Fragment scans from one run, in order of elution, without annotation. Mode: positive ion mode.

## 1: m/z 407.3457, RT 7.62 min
99.118 8
125.003 13
184.074 100
185.082 15
224.180 11
245.226 8
247.119 7
262.258 9
264.270 57
265.270 25
363.792 8
398.342 9
398.845 9
405.291 10

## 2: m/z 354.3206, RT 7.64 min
101.100 18
119.093 15
145.103 22
167.139 18
181.128 15
277.180 13
294.270 16
313.291 33
331.299 100
332.303 26
349.306 12
351.843 17
352.183 13
354.316 98

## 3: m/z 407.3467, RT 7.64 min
97.099 16
110.091 14
111.113 16
184.074 100
185.072 21
217.038 12
242.090 19
247.134 13
257.147 14
264.271 45
265.276 42
283.208 11
305.230 14
360.175 16

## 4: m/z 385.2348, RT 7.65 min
219.123 17
239.025 5
241.225 15
264.284 13
338.336 29
342.879 15
363.775 12
385.232 100

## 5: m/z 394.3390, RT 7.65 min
96.082 19
113.137 12
175.149 10
179.074 17
184.072 100
224.180 15
236.249 14
262.250 25
264.270 31
270.990 9
340.358 28
367.189 31
368.207 14
371.813 11

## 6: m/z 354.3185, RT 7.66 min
77.004 16
95.016 9
107.064 9
117.074 13
142.098 11
145.105 9
173.140 12
233.203 9
295.294 12
313.319 10
331.300 100
332.295 27
338.902 11
354.319 94

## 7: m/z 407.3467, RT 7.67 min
82.952 10
83.088 11
102.092 7
167.092 9
184.073 100
185.009 11
185.082 20
262.251 8
264.264 12
268.299 10
307.243 10
349.280 8
397.843 8
398.872 8

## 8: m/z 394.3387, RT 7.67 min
123.044 9
143.995 12
173.010 12
173.051 12
184.076 100
207.101 10
263.255 12
264.263 65
300.803 10
317.758 14
348.253 9
361.254 10
367.189 12
372.194 12

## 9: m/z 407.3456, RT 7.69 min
124.997 5
132.076 6
163.022 7
184.073 100
185.079 11
199.001 6
199.114 7
262.258 9
264.268 36
303.118 5
317.214 6
381.209 5

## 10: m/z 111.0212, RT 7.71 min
88.005 42
97.011 74
98.010 56
98.121 23
98.963 43
99.874 7
100.016 96
100.960 13
101.950 27
103.072 4
106.017 39
108.933 5
109.020 100
111.020 33

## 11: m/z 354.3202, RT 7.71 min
99.060 16
102.044 15
107.055 18
113.082 15
132.085 22
145.103 15
147.080 25
148.093 14
189.072 17
289.798 19
310.350 14
313.299 31
331.299 100
354.317 90

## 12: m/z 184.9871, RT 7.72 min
114.960 63
115.967 12
116.973 33
127.091 15
131.947 15
134.976 25
140.994 28
142.974 22
144.972 20
148.969 19
151.987 23
161.971 100
162.972 14
179.989 26

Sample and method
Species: Homo sapiens
Instrument: maXis
Preparation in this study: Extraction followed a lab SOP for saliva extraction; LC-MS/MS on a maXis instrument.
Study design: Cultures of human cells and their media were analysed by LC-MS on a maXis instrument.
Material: cell culture
Method: maXis
Dataset: Human cell cultures
MassIVE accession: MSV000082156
